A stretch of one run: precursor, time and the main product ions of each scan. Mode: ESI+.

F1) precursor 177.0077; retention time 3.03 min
86.003:30 86.997:13 87.996:7 95.009:100 96.007:32 97.005:7 104.014:46 106.999:6 116.005:22 117.003:16 117.999:8 125.012:6 126.009:7 147.008:9

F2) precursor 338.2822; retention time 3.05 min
101.950:4 116.071:7 123.092:2 125.108:7 126.105:2 137.968:2 142.086:13 154.133:5 157.097:2 166.135:4 197.976:2 226.157:35 227.157:5 338.282:100

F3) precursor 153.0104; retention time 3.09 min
74.925:23 78.997:44 79.021:34 97.008:100 100.940:21 101.013:39 101.055:23 104.957:36 110.018:48 118.018:87 123.010:17 125.004:21 140.980:40 141.014:47

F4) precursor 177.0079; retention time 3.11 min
86.003:28 86.999:11 91.054:5 95.009:100 96.006:29 97.003:14 104.014:58 105.014:5 116.006:25 117.004:22 118.000:7 125.010:19 146.010:5 147.007:9

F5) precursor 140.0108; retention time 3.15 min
76.965:16 77.989:23 78.996:100 79.019:18 80.992:19 88.992:12 97.008:73 99.005:67 109.974:14 117.014:9 119.012:16 122.987:22 124.966:33

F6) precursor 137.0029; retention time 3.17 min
76.999:9 77.987:21 86.003:24 86.992:79 87.998:6 95.009:100 95.999:46 97.002:5 99.003:5 104.014:39 116.003:13 117.001:3 125.010:4

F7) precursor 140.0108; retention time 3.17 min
78.996:55 96.991:20 97.007:40 99.004:100 101.991:19 104.961:24 106.959:38 115.012:17 119.003:21 122.021:17 124.966:44 124.989:19 125.977:49 127.988:30

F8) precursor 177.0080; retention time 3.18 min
76.995:9 86.004:39 86.996:15 95.009:100 96.002:33 97.005:8 104.014:56 105.012:13 116.005:31 117.005:26 117.999:10 125.012:17 126.010:12 147.004:12

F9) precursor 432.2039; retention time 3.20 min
133.103:48 142.078:46 156.093:39 157.102:92 170.109:37 173.097:38 185.095:47 185.132:57 199.115:44 213.128:100 241.122:53 265.122:54 273.144:38 336.162:39

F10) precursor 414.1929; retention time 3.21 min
119.961:47 183.118:53 184.125:42 185.133:68 195.120:56 197.978:49 213.127:100 239.099:41 265.119:58 275.989:47 316.136:33 337.147:33 354.171:33 382.166:34

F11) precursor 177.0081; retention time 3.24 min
77.000:7 86.002:25 86.999:16 91.055:8 95.009:100 96.003:41 97.003:13 104.014:83 105.014:22 116.005:31 117.004:27 125.011:19 126.009:21 147.004:13

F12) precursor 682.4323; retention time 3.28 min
159.119:14 223.148:11 241.195:23 251.180:19 253.195:14 269.191:81 270.195:14 285.188:12 287.201:100 297.187:23 315.197:52 333.207:98 334.210:11 350.234:24

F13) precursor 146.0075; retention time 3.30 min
72.933:18 76.877:17 80.024:12 86.992:62 90.948:35 95.008:100 95.984:12 95.999:59 108.010:15 116.913:29 123.961:12 125.013:13 134.904:14 134.921:12

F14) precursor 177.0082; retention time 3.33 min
86.004:30 86.996:15 87.997:4 95.009:100 96.007:30 97.004:13 104.014:55 105.012:7 116.005:19 117.002:13 118.000:6 125.012:12 126.009:8 147.007:9

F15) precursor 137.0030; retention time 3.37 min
77.989:22 78.013:5 79.020:9 86.004:30 86.993:53 87.928:7 87.993:11 95.009:72 95.998:100 104.013:44 105.024:8 107.001:5 116.009:17 125.009:22

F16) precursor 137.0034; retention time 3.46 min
76.995:8 77.987:41 85.974:5 86.004:34 86.993:74 95.008:100 95.998:92 96.998:7 101.996:5 104.014:39 105.002:5 108.013:5 116.006:17 125.009:7

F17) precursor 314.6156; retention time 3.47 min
79.018:20 109.076:19 125.005:19 160.024:19 221.080:26 230.059:26 245.042:28 245.906:20 247.060:54 250.124:76 265.148:33 268.140:26 280.170:100 285.117:26

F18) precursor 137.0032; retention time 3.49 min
77.987:33 79.024:11 80.013:6 86.004:19 86.992:46 90.000:6 95.009:100 95.998:40 104.015:29 105.005:4 116.007:12 116.134:4 120.960:4 125.006:8

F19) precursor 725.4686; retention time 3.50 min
83.085:30 85.030:18 95.085:16 97.100:34 111.117:49 135.117:23 153.163:13 163.061:15 179.141:13 189.165:13 347.331:71 348.338:17 365.344:100 366.346:13

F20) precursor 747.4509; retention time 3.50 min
119.085:2 133.104:2 203.060:4 347.094:3 350.155:2 365.105:3 368.157:2 405.330:2 412.182:3 424.350:3 452.205:9 585.394:13 586.401:5 747.453:100

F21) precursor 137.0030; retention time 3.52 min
77.988:22 86.003:31 86.972:5 86.992:71 87.071:4 95.009:100 95.998:81 99.007:5 104.014:57 105.012:4 116.007:25 118.948:5 118.991:4 125.009:9

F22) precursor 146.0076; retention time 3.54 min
71.926:14 74.010:17 76.999:39 85.944:18 90.948:33 95.007:100 95.109:24 95.995:65 100.940:14 104.014:18 106.928:12 116.005:19 119.980:18 134.917:33

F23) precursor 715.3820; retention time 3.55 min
119.087:17 123.045:20 138.055:34 161.063:25 166.049:21 168.065:19 356.166:27 388.189:23 416.185:69 420.217:26 434.198:100 448.216:52 449.215:19 466.224:43

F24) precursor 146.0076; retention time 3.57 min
70.960:66 72.933:81 76.998:34 86.992:38 87.098:42 88.968:47 90.942:65 95.008:100 96.995:32 100.074:51 104.010:81 106.982:40 116.977:29 134.922:27

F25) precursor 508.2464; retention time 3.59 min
209.073:34 210.078:100 211.085:39 215.081:69 227.082:49 241.099:58 259.110:51 267.114:28 287.106:38 293.119:26 307.135:54 335.128:59 366.146:39 392.162:65

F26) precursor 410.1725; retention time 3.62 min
212.060:8 213.066:20 229.062:36 230.068:14 241.195:11 251.180:10 269.191:100 270.194:8 287.202:62 309.113:13 315.197:29 333.208:21 337.109:9 354.110:45

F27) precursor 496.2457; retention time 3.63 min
172.078:37 176.071:23 202.054:34 202.084:18 213.107:16 229.061:26 230.119:93 231.123:30 242.114:22 258.114:17 354.108:36 410.173:53 427.180:18 496.245:100

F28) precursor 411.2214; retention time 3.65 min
93.071:4 147.118:4 171.117:6 199.148:7 209.133:6 241.197:11 251.179:7 252.184:5 269.191:100 270.192:13 287.202:50 288.204:7 315.197:25 333.208:16

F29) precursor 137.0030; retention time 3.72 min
76.997:8 77.987:28 78.997:5 86.003:17 86.992:85 87.927:5 87.989:4 91.983:7 94.983:4 95.009:100 95.998:69 104.014:29 109.987:7 116.006:16

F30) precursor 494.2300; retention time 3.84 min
184.070:29 199.089:32 211.083:38 213.067:22 214.072:19 215.080:100 227.080:56 228.084:25 243.078:47 255.077:57 271.110:43 294.122:29 338.116:21 352.133:66

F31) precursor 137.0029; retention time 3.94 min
76.892:5 77.987:28 86.002:25 86.956:5 86.993:83 87.927:9 90.875:6 95.009:100 95.120:6 95.999:87 97.003:11 104.014:86 116.001:9 125.009:10

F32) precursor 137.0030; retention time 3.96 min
77.988:12 86.993:58 87.089:8 87.995:7 95.009:100 95.997:89 102.954:3 104.014:78 110.051:8 116.005:32 125.011:12 134.985:9

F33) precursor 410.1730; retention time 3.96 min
184.065:8 185.073:8 212.059:13 213.066:16 229.062:100 230.067:16 240.105:8 258.070:6 309.113:8 326.119:7 337.100:5 354.110:58 355.113:13 410.175:16

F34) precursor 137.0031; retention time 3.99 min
76.998:10 86.002:73 86.993:29 88.991:12 90.966:13 91.058:7 95.010:100 96.001:25 102.949:32 104.014:32 108.980:10 116.005:22 118.918:7 120.945:6

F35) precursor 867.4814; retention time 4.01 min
212.109:22 213.116:6 280.169:7 281.179:6 364.167:7 365.172:5 366.179:20 367.191:9 434.186:4 434.245:100 435.250:28 577.291:4 645.335:6 867.477:5

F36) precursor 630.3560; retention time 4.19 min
267.148:34 283.146:38 295.144:45 308.163:26 323.140:32 377.185:31 390.183:30 404.164:28 420.193:100 460.224:32 474.240:43 488.257:96 489.262:27 630.359:26

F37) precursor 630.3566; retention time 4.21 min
239.081:30 267.150:43 295.146:28 310.182:25 360.136:27 378.196:22 392.157:27 420.192:100 421.199:24 474.242:28 488.256:91 489.256:24 546.290:24 630.360:48

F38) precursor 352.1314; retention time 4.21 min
154.924:13 156.068:16 184.064:17 199.048:13 199.087:100 200.072:49 212.065:15 227.057:17 227.081:67 228.070:25 228.084:25 255.077:89 320.241:22 352.131:88

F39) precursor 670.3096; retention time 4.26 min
148.110:7 246.090:6 305.173:8 313.116:6 366.166:7 367.178:7 368.188:11 610.265:55 611.273:35 612.273:20 641.307:11 642.314:31 643.319:10 670.309:100

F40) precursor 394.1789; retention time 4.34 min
70.065:19 185.073:36 212.103:15 213.067:100 214.075:37 215.081:34 224.104:18 231.078:20 241.136:21 269.130:35 297.124:17 310.121:54 338.113:43 394.177:47

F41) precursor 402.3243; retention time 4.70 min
73.027:18 100.039:100 118.028:10 118.050:70 142.048:11 144.947:9 148.078:7 160.062:34 178.040:6 178.071:96 179.072:12 247.719:6 290.196:94 402.328:64

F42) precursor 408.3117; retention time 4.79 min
90.981:14 95.034:11 105.069:13 110.105:11 136.072:21 206.147:17 221.175:45 250.179:100 266.175:36 267.161:15 278.206:14 279.227:11 316.817:9 337.132:10

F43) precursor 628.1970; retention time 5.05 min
91.057:25 223.064:58 225.043:81 226.044:19 285.011:47 299.063:92 300.062:18 355.071:100 356.073:35 357.070:13 359.029:26 371.103:72 372.103:20 429.091:15

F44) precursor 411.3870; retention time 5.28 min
77.005:6 102.949:6 109.101:100 115.973:8 123.100:5 129.066:11 156.091:5 164.904:8 183.118:17 184.997:9 267.122:6 297.163:7 342.263:10 371.164:6

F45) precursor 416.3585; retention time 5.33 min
72.044:6 79.021:100 91.892:6 97.063:7 97.103:15 107.085:8 119.084:9 135.117:13 177.166:6 184.175:6 247.249:6 321.319:28 338.348:39 339.341:6

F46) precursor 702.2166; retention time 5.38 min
73.046:30 91.058:38 149.045:29 167.056:41 223.064:57 225.044:65 285.010:67 299.064:80 355.073:100 356.069:30 359.029:41 371.105:64 429.089:46 430.086:19

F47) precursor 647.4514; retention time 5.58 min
239.071:1 293.062:1 405.185:1 423.200:4 517.315:1 535.325:12 536.332:4 537.326:1 647.453:100

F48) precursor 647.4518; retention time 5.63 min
71.081:4 99.116:3 103.040:3 162.998:4 261.187:3 264.245:3 423.210:6 518.314:4 532.254:3 535.342:9 536.343:7 630.462:3 644.895:3 647.449:100

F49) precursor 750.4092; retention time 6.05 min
331.147:4 387.210:3 487.186:3 693.351:15 694.357:6 695.354:5 709.383:100 710.386:36 711.382:28 712.386:4

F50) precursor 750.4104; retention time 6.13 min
693.350:14 694.356:4 695.351:5 709.383:100 710.386:31 711.383:28 712.383:4

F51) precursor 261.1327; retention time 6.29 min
77.943:6 91.049:5 93.076:7 105.035:7 133.064:12 136.085:6 154.954:6 156.961:9 175.964:5 189.007:7 194.010:17 202.869:5 233.893:7 261.130:100

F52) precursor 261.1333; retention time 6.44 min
107.087:6 109.060:5 124.089:5 128.061:10 151.992:5 164.938:5 170.995:12 172.959:7 189.084:6 211.867:6 214.044:5 220.878:7 233.898:9 261.130:100

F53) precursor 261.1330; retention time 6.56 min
91.054:5 92.949:4 105.024:3 107.051:6 154.949:5 158.073:6 161.101:5 170.994:18 175.111:4 189.003:11 210.887:5 217.904:4 236.281:5 261.131:100

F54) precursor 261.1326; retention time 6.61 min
74.936:4 105.032:4 119.048:5 124.970:4 132.939:5 146.076:4 166.960:9 170.997:15 188.965:4 189.006:6 194.013:15 220.881:6 228.895:6 261.132:100

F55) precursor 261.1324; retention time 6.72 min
117.064:4 128.066:4 132.054:4 140.944:6 145.057:3 151.112:3 152.986:10 154.948:5 159.076:4 170.998:15 172.009:6 194.026:4 238.004:4 261.131:100

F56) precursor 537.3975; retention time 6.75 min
80.936:2 90.976:6 113.132:3 216.923:2 281.298:5 282.282:9 283.027:2 283.184:3 283.286:4 284.972:2 364.226:2 369.206:2 371.165:5 537.400:100

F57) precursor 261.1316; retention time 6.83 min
121.068:4 124.958:4 130.952:4 147.082:15 154.954:6 156.965:6 162.956:4 169.931:4 170.996:9 194.012:7 200.961:5 210.882:8 220.163:4 261.132:100

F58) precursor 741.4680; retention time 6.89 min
327.078:13 383.143:39 384.147:7 439.206:52 440.210:14 495.268:100 496.271:25 551.331:50 552.334:12 607.394:70 608.396:22 663.457:99 664.462:41 685.435:6

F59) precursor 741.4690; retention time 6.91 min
307.112:10 327.078:25 383.142:32 439.205:64 440.208:14 495.268:100 496.271:24 551.329:51 552.336:19 607.394:58 608.402:15 663.455:86 664.462:37 685.430:7

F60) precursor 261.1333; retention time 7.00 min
105.066:8 126.963:5 133.065:6 152.986:7 161.101:4 164.107:4 166.959:5 170.994:14 175.034:4 191.988:7 192.985:5 194.016:11 217.172:4 261.131:100

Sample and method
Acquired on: Maxis II HD Bruker q-TOF
Run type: standard
Study: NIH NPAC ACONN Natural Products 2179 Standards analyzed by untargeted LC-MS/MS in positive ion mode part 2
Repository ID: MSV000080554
